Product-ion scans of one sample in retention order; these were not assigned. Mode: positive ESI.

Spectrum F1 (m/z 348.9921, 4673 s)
**25-100%** 130.047 / 155.084 / 208.761 / 288.982 / 341.966 / 343.296

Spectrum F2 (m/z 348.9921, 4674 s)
**25-100%** 331.317 / 332.294
**5-25%** 136.994 / 235.269 / 267.211 / 289.201 / 291.053 / 305.272 / 307.153 / 313.346

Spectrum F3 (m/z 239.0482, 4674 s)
**25-100%** 116.968 / 138.000 / 162.000 / 179.027 / 180.995 / 196.040 / 197.041
**5-25%** 117.971 / 156.011 / 182.154

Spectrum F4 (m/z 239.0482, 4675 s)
**25-100%** 179.019 / 197.047 / 221.163
**5-25%** 133.086 / 181.133 / 182.235 / 193.199 / 195.102 / 196.097 / 222.256

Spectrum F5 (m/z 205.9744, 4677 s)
**25-100%** 205.974
**0-5%** 97.048 / 133.983 / 163.979 / 164.992

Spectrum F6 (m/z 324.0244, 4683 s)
**25-100%** 264.003 / 264.987
**5-25%** 222.977

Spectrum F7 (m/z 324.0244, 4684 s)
**25-100%** 263.972 / 265.065 / 305.267 / 306.265 / 307.263
**5-25%** 266.030 / 267.070 / 282.243 / 289.307 / 296.230

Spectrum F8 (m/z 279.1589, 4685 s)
**25-100%** 148.943 / 204.980 / 261.147 / 279.155
**5-25%** 151.071 / 167.039 / 219.125 / 233.172 / 235.159 / 262.124

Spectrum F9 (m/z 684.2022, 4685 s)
**25-100%** 221.084 / 225.043 / 341.018 / 355.071 / 359.029 / 429.089
**5-25%** 149.045 / 239.095 / 281.051 / 400.984

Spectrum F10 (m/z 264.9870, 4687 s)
**25-100%** 222.977 / 223.978 / 224.979 / 264.987
**5-25%** 221.993
**0-5%** 247.243

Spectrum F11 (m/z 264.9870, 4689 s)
**25-100%** 247.175
**5-25%** 123.135 / 135.078 / 137.129 / 149.075 / 165.118 / 205.159 / 207.119 / 246.221 / 248.092

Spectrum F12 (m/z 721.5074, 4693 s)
**25-100%** 184.028 / 661.503 / 663.688 / 703.806 / 704.757
**5-25%** 633.578 / 665.987 / 679.042 / 702.670 / 712.369

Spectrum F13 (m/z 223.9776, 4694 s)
**25-100%** 116.109 / 138.126 / 148.022 / 163.990 / 182.046 / 206.193 / 207.224
**5-25%** 178.061 / 179.086 / 205.248

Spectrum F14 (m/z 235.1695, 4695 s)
**25-100%** 192.954 / 217.180
**5-25%** 149.079 / 161.082 / 174.951 / 177.052 / 179.112 / 194.008 / 207.116 / 218.138

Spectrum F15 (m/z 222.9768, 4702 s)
**25-100%** 163.079 / 181.187 / 182.099 / 205.209
**5-25%** 164.046 / 167.098 / 177.185 / 180.100 / 207.089 / 208.828

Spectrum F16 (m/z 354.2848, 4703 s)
**25-100%** 102.960 / 174.998 / 336.256 / 337.270 / 354.286
**5-25%** 266.895 / 294.113 / 295.066
**0-5%** 296.311 / 312.142

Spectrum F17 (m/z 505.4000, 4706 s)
**25-100%** 487.510 / 488.375 / 496.738
**5-25%** 311.147 / 423.135 / 429.417 / 445.312 / 446.293 / 447.247 / 461.881

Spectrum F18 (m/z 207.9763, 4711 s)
**25-100%** 116.012 / 166.119 / 166.965 / 180.230 / 191.110
**5-25%** 99.084 / 124.101 / 125.043 / 139.168 / 150.118

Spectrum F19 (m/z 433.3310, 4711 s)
**25-100%** 98.984 / 149.023 / 208.953 / 210.950
**0-5%** 141.028

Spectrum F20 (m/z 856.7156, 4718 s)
**25-100%** 184.063
**5-25%** 573.414 / 599.705 / 626.273 / 717.242 / 796.817 / 797.735 / 838.965 / 839.842 / 840.745

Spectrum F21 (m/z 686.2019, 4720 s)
**25-100%** 429.131 / 430.141 / 431.081
**5-25%** 341.051 / 355.179 / 357.112 / 447.286 / 667.738 / 668.605 / 669.632

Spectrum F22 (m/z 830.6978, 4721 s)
**25-100%** 183.995 / 812.975
**5-25%** 689.745 / 745.622 / 771.995 / 773.268 / 794.672 / 813.809
**0-5%** 555.093 / 687.702

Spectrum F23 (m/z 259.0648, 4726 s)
**25-100%** 185.126 / 217.102 / 241.226
**5-25%** 175.172 / 199.158 / 213.206 / 216.252 / 224.043 / 231.209 / 242.176

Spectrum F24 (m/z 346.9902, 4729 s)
**25-100%** 287.123 / 329.277
**5-25%** 191.142 / 203.151 / 207.099 / 217.999 / 289.106 / 302.057 / 305.177 / 330.331

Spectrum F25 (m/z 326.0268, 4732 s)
**25-100%** 265.994 / 267.054 / 308.201
**5-25%** 251.094 / 307.371 / 309.275
**0-5%** 268.264 / 284.199 / 291.117

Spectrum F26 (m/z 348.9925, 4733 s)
**25-100%** 94.086 / 139.933 / 186.226 / 205.906 / 240.776 / 242.195 / 272.041 / 288.984 / 330.924

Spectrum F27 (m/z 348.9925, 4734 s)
**25-100%** 331.240
**5-25%** 179.034 / 187.096 / 191.204 / 195.073 / 289.025 / 291.190 / 305.349 / 307.146 / 332.312

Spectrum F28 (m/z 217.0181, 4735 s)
**25-100%** 155.109 / 157.159 / 173.101 / 199.179
**5-25%** 59.090 / 145.191 / 158.000 / 159.072 / 171.094 / 189.132

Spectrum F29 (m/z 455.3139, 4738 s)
**25-100%** 395.289 / 397.294 / 437.382 / 438.326
**5-25%** 315.304 / 325.238 / 367.272 / 371.279 / 373.045 / 413.461

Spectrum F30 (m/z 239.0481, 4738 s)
**25-100%** 116.968 / 138.000 / 162.001 / 179.027 / 180.995 / 196.040 / 197.041
**5-25%** 117.971 / 180.012 / 182.154

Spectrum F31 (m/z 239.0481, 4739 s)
**25-100%** 179.014 / 197.022 / 221.156
**5-25%** 133.096 / 177.160 / 180.991 / 182.155 / 196.111 / 222.171
**0-5%** 193.077

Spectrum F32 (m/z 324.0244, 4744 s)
**25-100%** 263.986 / 264.970 / 266.061 / 306.243 / 307.142
**5-25%** 179.019 / 180.122 / 278.258 / 282.291 / 305.230

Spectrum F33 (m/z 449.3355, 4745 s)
**25-100%** 141.057 / 289.198 / 290.121 / 291.141 / 389.154 / 391.191 / 431.401
**5-25%** 142.100 / 390.215 / 432.509

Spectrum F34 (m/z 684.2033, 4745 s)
**25-100%** 149.045 / 221.085 / 225.043 / 285.010 / 341.018 / 355.070 / 359.029
**5-25%** 239.095 / 266.999 / 281.051

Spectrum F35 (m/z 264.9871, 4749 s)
**25-100%** 222.977 / 223.978 / 224.979 / 264.987
**5-25%** 221.993
**0-5%** 247.242

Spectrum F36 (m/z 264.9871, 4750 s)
**25-100%** 247.249
**5-25%** 135.045 / 177.059 / 205.204 / 207.134 / 219.172 / 229.182 / 248.080
**0-5%** 151.141 / 223.108

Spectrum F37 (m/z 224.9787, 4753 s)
**25-100%** 179.080 / 207.160
**5-25%** 137.943 / 165.055 / 168.165 / 182.138 / 183.117 / 183.949 / 189.134 / 208.197

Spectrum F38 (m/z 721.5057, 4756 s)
**25-100%** 184.077 / 606.568 / 661.367 / 662.586 / 663.707 / 679.313 / 702.933 / 703.732 / 704.744
**5-25%** 469.436

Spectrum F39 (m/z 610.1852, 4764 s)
**25-100%** 355.070
**5-25%** 149.045 / 221.084 / 239.095 / 266.999 / 281.051 / 285.010 / 299.063 / 400.985 / 591.662

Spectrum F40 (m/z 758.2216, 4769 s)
**25-100%** 149.045 / 184.074 / 221.084 / 281.051 / 299.062 / 341.018 / 355.070 / 359.029 / 415.037 / 429.089

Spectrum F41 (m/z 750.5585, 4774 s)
**25-100%** 364.311 / 387.109 / 390.372 / 732.780
**5-25%** 609.546 / 665.853 / 668.705 / 692.648 / 693.568 / 707.684

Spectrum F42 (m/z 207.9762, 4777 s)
**25-100%** 207.976
**0-5%** 148.945 / 166.087 / 190.124 / 202.796 / 206.071

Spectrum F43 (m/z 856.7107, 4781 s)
**25-100%** 183.956
**5-25%** 592.496 / 600.612 / 769.556 / 771.680 / 796.705 / 797.641 / 798.629 / 838.769 / 839.715

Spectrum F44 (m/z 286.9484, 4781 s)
**25-100%** 104.992 / 177.068

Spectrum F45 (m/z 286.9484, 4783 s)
**25-100%** 104.886 / 269.224
**5-25%** 177.107 / 213.118 / 226.935 / 228.218 / 229.004 / 245.019 / 259.214 / 270.137

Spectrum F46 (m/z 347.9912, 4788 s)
**25-100%** 92.879 / 112.937 / 120.030 / 123.148 / 136.024 / 257.811 / 280.297

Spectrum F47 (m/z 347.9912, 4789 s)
**25-100%** 288.241 / 289.063 / 290.175 / 304.250 / 330.259 / 331.246 / 340.348
**5-25%** 122.934 / 198.256 / 305.189

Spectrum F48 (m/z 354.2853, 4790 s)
**25-100%** 103.022 / 175.009 / 337.295
**5-25%** 267.028 / 292.241 / 294.011 / 295.191 / 319.293 / 336.301
**0-5%** 308.342

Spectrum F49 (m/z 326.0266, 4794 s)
**25-100%** 266.002 / 266.986 / 308.327
**5-25%** 268.153 / 290.138 / 307.384 / 309.207

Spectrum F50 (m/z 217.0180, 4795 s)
**25-100%** 155.113 / 157.170 / 173.099 / 199.176
**5-25%** 59.090 / 158.067 / 175.059 / 200.101
**0-5%** 129.069 / 158.894

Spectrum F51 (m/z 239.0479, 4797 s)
**25-100%** 116.968 / 138.000 / 162.001 / 179.027 / 180.995 / 196.040 / 197.041
**5-25%** 117.971 / 180.011 / 182.154

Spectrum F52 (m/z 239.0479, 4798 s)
**25-100%** 179.012 / 197.040 / 221.101
**5-25%** 181.179 / 182.188 / 193.071 / 195.995 / 222.256
**0-5%** 124.077 / 177.133

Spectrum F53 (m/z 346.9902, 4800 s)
**25-100%** 329.322
**5-25%** 259.220 / 285.282 / 287.067 / 289.132 / 291.243 / 304.140 / 305.209 / 311.128 / 330.355

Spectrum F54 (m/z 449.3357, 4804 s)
**25-100%** 141.114 / 142.111 / 290.318 / 291.287 / 391.175 / 431.412 / 432.469
**5-25%** 289.334 / 389.326 / 390.246

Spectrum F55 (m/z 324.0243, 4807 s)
**25-100%** 264.020 / 264.966 / 266.013 / 306.227
**5-25%** 180.057 / 281.920 / 289.182 / 296.245 / 305.314 / 307.319

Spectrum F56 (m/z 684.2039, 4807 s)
**25-100%** 149.045 / 221.085 / 225.043 / 285.010 / 341.018 / 355.070 / 359.029
**5-25%** 267.000 / 281.051 / 400.985

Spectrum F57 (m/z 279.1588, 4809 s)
**25-100%** 148.993 / 204.904 / 261.162 / 279.156
**5-25%** 166.983 / 207.213 / 219.083 / 221.197 / 243.271 / 263.284

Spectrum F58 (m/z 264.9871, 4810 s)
**25-100%** 222.977 / 223.978 / 264.987
**5-25%** 221.993 / 224.979
**0-5%** 247.243

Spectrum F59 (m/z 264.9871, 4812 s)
**25-100%** 247.147
**5-25%** 95.063 / 149.123 / 163.068 / 177.039 / 207.040 / 219.119 / 223.058 / 229.097 / 248.059

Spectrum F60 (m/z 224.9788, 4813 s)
**25-100%** 207.164
**5-25%** 123.072 / 164.212 / 165.092 / 168.143 / 179.122 / 182.198 / 183.197 / 184.010 / 208.205

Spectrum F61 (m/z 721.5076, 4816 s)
**25-100%** 183.986 / 637.358 / 661.423 / 662.917 / 685.851 / 703.698 / 704.697
**5-25%** 585.048 / 702.749 / 705.640

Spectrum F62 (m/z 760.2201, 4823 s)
**25-100%** 183.979 / 505.123
**5-25%** 280.999 / 282.078 / 282.993 / 431.144 / 503.148 / 504.196 / 741.826 / 743.393

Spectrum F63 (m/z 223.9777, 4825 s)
**25-100%** 148.052 / 163.993 / 182.068 / 206.205 / 207.031
**5-25%** 116.011 / 124.112 / 165.010 / 178.084 / 196.237

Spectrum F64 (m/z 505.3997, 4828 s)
**25-100%** 445.513 / 487.497 / 488.538
**5-25%** 411.183 / 417.355 / 447.251 / 459.330 / 461.256 / 463.349 / 496.928

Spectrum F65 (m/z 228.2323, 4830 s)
**25-100%** 128.086 / 193.167 / 210.182 / 211.107 / 228.236
**5-25%** 168.089 / 170.074 / 175.077 / 186.066 / 187.024

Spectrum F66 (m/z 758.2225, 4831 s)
**25-100%** 149.045 / 184.073 / 221.085 / 281.051 / 299.062 / 341.018 / 355.070 / 359.029 / 415.037 / 429.088

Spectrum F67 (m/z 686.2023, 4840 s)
**25-100%** 429.227 / 430.196 / 431.123
**5-25%** 343.089 / 355.131 / 357.234 / 642.852 / 667.749 / 668.813 / 669.785

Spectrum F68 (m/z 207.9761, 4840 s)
**25-100%** 207.976
**0-5%** 116.053 / 137.141 / 148.112 / 151.123 / 166.086 / 190.156

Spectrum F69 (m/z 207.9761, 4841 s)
**25-100%** 166.074 / 167.108 / 180.188 / 190.124 / 191.020
**5-25%** 116.143 / 124.070 / 149.112 / 152.147 / 165.003

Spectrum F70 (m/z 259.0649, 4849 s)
**25-100%** 156.894 / 199.141 / 217.076 / 241.081 / 242.114
**5-25%** 158.996 / 161.126 / 173.089 / 199.992 / 213.173

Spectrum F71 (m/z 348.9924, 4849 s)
**25-100%** 105.941 / 106.140 / 109.102 / 112.000 / 119.957 / 288.982 / 331.203

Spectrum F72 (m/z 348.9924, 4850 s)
**25-100%** 331.339
**5-25%** 85.010 / 171.201 / 261.218 / 266.906 / 288.974 / 291.057 / 305.224 / 307.088 / 332.225

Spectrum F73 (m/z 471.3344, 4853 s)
**25-100%** 330.271 / 369.200 / 387.237 / 397.417 / 411.290 / 412.128 / 413.322 / 453.334 / 454.286 / 456.318

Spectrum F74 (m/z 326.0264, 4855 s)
**25-100%** 266.007 / 267.053 / 308.246
**5-25%** 265.119 / 268.274 / 298.228 / 307.299 / 309.222
**0-5%** 139.041 / 183.143

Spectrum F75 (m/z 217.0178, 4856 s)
**25-100%** 155.037 / 157.089 / 173.093 / 199.150
**5-25%** 59.036 / 156.025 / 158.022 / 161.125 / 175.074 / 181.196

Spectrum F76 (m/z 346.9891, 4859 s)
**25-100%** 287.312 / 289.032 / 329.301 / 330.250
**5-25%** 203.216 / 243.185 / 265.030 / 311.318 / 319.271 / 345.379

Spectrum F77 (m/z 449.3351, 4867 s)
**25-100%** 141.112 / 142.130 / 290.108 / 291.239 / 389.355 / 431.356 / 432.322
**5-25%** 390.297 / 391.085 / 407.337

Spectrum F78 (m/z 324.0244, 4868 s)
**25-100%** 263.974 / 264.960 / 266.047 / 305.262 / 306.161 / 307.175
**5-25%** 195.202 / 239.116 / 282.051 / 288.230

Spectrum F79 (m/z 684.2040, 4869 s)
**25-100%** 149.045 / 221.084 / 341.018 / 355.070 / 359.028 / 429.088
**5-25%** 225.043 / 239.095 / 285.009 / 400.983

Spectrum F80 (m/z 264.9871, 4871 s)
**25-100%** 222.977 / 223.978 / 224.979 / 264.987
**5-25%** 221.993
**0-5%** 247.243

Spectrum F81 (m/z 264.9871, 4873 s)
**25-100%** 247.231
**5-25%** 135.061 / 137.134 / 149.101 / 177.230 / 181.072 / 205.091 / 207.173 / 219.221 / 229.223

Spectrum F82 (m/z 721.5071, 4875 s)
**25-100%** 184.004 / 660.847 / 661.562 / 703.803 / 704.652 / 713.136
**5-25%** 483.535 / 597.808 / 636.249 / 663.709

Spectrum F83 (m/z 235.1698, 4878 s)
**25-100%** 192.972 / 217.162
**5-25%** 109.062 / 164.979 / 175.150 / 176.079 / 177.148 / 179.099 / 193.937
**0-5%** 139.027

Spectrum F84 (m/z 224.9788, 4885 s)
**25-100%** 207.080
**5-25%** 109.097 / 151.061 / 165.098 / 168.115 / 179.204 / 182.196 / 183.103 / 183.987 / 208.080

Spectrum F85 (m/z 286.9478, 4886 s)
**25-100%** 104.992 / 177.068

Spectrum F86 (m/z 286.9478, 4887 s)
**25-100%** 104.919 / 205.124 / 226.998 / 269.275
**5-25%** 177.062 / 229.052 / 241.256 / 244.038 / 259.234 / 270.202

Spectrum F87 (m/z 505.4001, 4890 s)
**25-100%** 487.557 / 488.481 / 496.861
**5-25%** 417.341 / 420.108 / 421.049 / 423.141 / 445.408 / 447.437 / 469.332

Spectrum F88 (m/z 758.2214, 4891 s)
**25-100%** 149.045 / 184.073 / 221.084 / 281.051 / 299.062 / 341.017 / 355.070 / 359.029 / 415.037 / 429.088

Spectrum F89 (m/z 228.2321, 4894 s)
**25-100%** 128.048 / 168.123 / 170.153 / 193.147 / 210.196 / 211.143
**5-25%** 175.211 / 182.080 / 187.047 / 211.942

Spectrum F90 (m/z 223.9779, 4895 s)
**25-100%** 110.145 / 116.106 / 148.084 / 164.013 / 165.123 / 180.156 / 182.181 / 207.197
**5-25%** 155.121 / 167.117

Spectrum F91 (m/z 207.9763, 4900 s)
**25-100%** 207.976
**0-5%** 98.096 / 108.079 / 165.978 / 166.087 / 181.950 / 190.123

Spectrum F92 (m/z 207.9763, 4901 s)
**25-100%** 116.113 / 166.077 / 190.224 / 191.126
**5-25%** 109.010 / 124.081 / 148.069 / 165.048 / 166.904 / 194.131

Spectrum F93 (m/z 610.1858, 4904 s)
**25-100%** 221.085 / 355.070
**5-25%** 149.045 / 239.094 / 267.000 / 281.051 / 285.009 / 299.061 / 400.984 / 415.037

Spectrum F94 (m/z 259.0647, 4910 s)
**25-100%** 156.907 / 175.087 / 198.983 / 217.107 / 241.159
**5-25%** 149.013 / 177.123 / 201.212 / 202.059 / 214.053

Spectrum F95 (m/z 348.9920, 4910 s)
**25-100%** 165.971 / 168.143 / 198.813 / 222.050 / 254.951 / 268.780 / 287.278 / 288.983 / 327.135 / 338.282

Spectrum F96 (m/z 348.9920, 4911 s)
**25-100%** 289.277 / 331.249
**5-25%** 177.070 / 291.020 / 303.371 / 305.175 / 306.207 / 307.210 / 321.288 / 332.293

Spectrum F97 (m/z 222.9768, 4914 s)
**25-100%** 177.164 / 182.092 / 205.177
**5-25%** 149.081 / 163.104 / 165.130 / 181.130 / 195.172 / 204.217 / 207.125

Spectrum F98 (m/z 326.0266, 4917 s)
**25-100%** 265.958 / 267.082 / 308.222
**5-25%** 250.920 / 265.041 / 268.089 / 284.098 / 307.209 / 309.258
**0-5%** 285.208

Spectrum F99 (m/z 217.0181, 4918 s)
**25-100%** 129.046 / 155.033 / 157.068 / 157.996 / 172.984 / 199.112
**5-25%** 59.037 / 161.145 / 182.044 / 189.051

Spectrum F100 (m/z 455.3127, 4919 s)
**25-100%** 315.271 / 325.247 / 329.172 / 371.198 / 395.267 / 437.352 / 438.465
**5-25%** 269.121 / 396.122 / 397.133

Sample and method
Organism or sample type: Homo sapiens
MS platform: LTQ Orbitrap Velos
Sample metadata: method: lipidomics, positive mode; material: Calu-3 2B4 cells; treatment: icMERS-CoV infection; time: 12 hours
Project: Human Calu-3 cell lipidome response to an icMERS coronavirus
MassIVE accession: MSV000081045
